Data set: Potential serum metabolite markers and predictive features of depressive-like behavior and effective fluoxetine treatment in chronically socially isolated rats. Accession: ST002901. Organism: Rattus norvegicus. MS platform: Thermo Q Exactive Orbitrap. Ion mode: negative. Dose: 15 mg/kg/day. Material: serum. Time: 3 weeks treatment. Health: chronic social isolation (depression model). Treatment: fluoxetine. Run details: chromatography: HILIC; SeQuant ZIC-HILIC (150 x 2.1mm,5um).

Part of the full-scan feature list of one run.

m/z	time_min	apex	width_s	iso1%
69.035	6.65	1.1e4	43	-
140.000	6.65	9.7e3	30	-
215.033	6.70	1.8e5	26	-
261.079	6.70	1.3e5	20	-
168.034	6.70	1.1e5	13	-
160.843	6.70	1.1e5	26	-
162.840	6.70	9.8e4	26	-
792.555	6.70	9.0e4	13	-
790.540	6.70	7.4e4	10	70
217.030	6.70	7.1e4	20	-
425.147	6.70	6.6e4	13	-
243.018	6.70	5.6e4	13	-
157.026	6.70	5.4e4	23	-
300.039	6.70	5.3e4	16	-
231.046	6.70	4.8e4	16	-
192.034	6.70	4.6e4	10	-
157.012	6.70	4.5e4	59	-
102.958	6.70	4.1e4	20	-
136.993	6.70	4.0e4	20	-
157.873	6.70	3.7e4	30	-
820.587	6.70	3.6e4	10	-
247.083	6.70	3.2e4	20	-
163.909	6.70	3.1e4	23	-
88.005	6.70	2.9e4	59	-
113.037	6.70	2.9e4	23	-
361.150	6.70	2.8e4	20	-
818.570	6.70	2.1e4	10	-
175.017	6.70	2.0e4	29	-
62.985	6.70	1.5e4	60	-
219.051	6.70	1.3e4	43	-
146.037	6.70	1.3e4	36	-
125.026	6.70	8.9e3	46	-
216.099	6.76	3.3e5	13	-
229.049	6.76	1.4e5	16	-
808.549	6.76	1.2e5	13	-
173.094	6.76	6.4e4	13	-
239.078	6.76	4.9e4	30	-
291.089	6.76	4.0e4	23	-
146.967	6.76	3.8e4	10	-
119.948	6.76	3.4e4	13	-
197.013	6.76	3.1e4	13	-
175.062	6.76	2.8e4	20	-
85.030	6.76	2.5e4	20	-
140.011	6.76	2.3e4	20	-
280.086	6.76	1.4e4	13	-
193.072	6.81	8.1e4	23	-
256.067	6.81	6.1e4	13	-
182.997	6.81	4.6e4	13	-
780.518	6.81	2.9e4	20	-
217.053	6.81	2.8e4	10	-
247.063	6.81	2.0e4	14	-
750.545	6.87	5.0e5	10	46
748.529	6.87	4.9e5	14	-
140.987	6.87	3.6e5	14	-
266.070	6.87	2.8e5	14	13
774.545	6.87	2.6e5	10	-
778.576	6.87	2.6e5	10	52
746.513	6.87	2.0e5	10	-
776.560	6.87	1.4e5	10	56
341.120	6.87	1.4e5	17	12
326.088	6.87	8.0e4	14	-
806.607	6.87	5.4e4	10	46
168.982	6.87	4.8e4	33	-
135.031	6.87	2.6e4	20	-
278.124	6.93	4.1e5	20	11
883.535	6.93	2.1e5	14	52
722.513	6.93	1.6e5	14	-
158.083	6.93	9.4e4	37	-
89.047	6.93	7.9e4	43	-
89.002	6.93	5.5e4	14	-
179.003	6.93	3.2e4	14	-
234.135	6.93	3.2e4	17	-
394.154	6.93	1.9e4	37	-
229.937	6.93	1.0e4	50	-
98.908	6.93	9.1e3	17	-
79.956	6.93	7.8e3	17	-
125.930	6.93	7.7e3	17	-
766.540	6.98	3.9e5	14	53
173.998	6.98	2.6e5	14	-
214.974	6.98	1.4e5	14	-
871.535	6.98	1.3e5	14	47
445.077	6.98	1.0e5	14	-
428.959	6.98	7.5e4	14	-
881.519	6.98	3.9e4	14	47
89.046	6.98	3.8e4	20	-
349.002	6.98	3.5e4	14	-
284.138	6.98	2.4e4	27	-
738.508	7.04	2.0e5	17	42
752.558	7.04	8.3e4	20	45
724.527	7.04	3.8e4	20	-
509.288	7.04	3.4e4	13	-
726.545	7.04	3.4e4	13	-
808.623	7.04	1.8e4	20	-
165.020	7.04	1.7e4	17	-
861.550	7.10	4.8e5	17	45
740.524	7.10	1.9e5	10	45
507.272	7.10	6.2e4	13	-
780.588	7.10	5.7e4	24	42
483.273	7.10	4.7e4	13	-
847.534	7.10	4.5e4	13	-
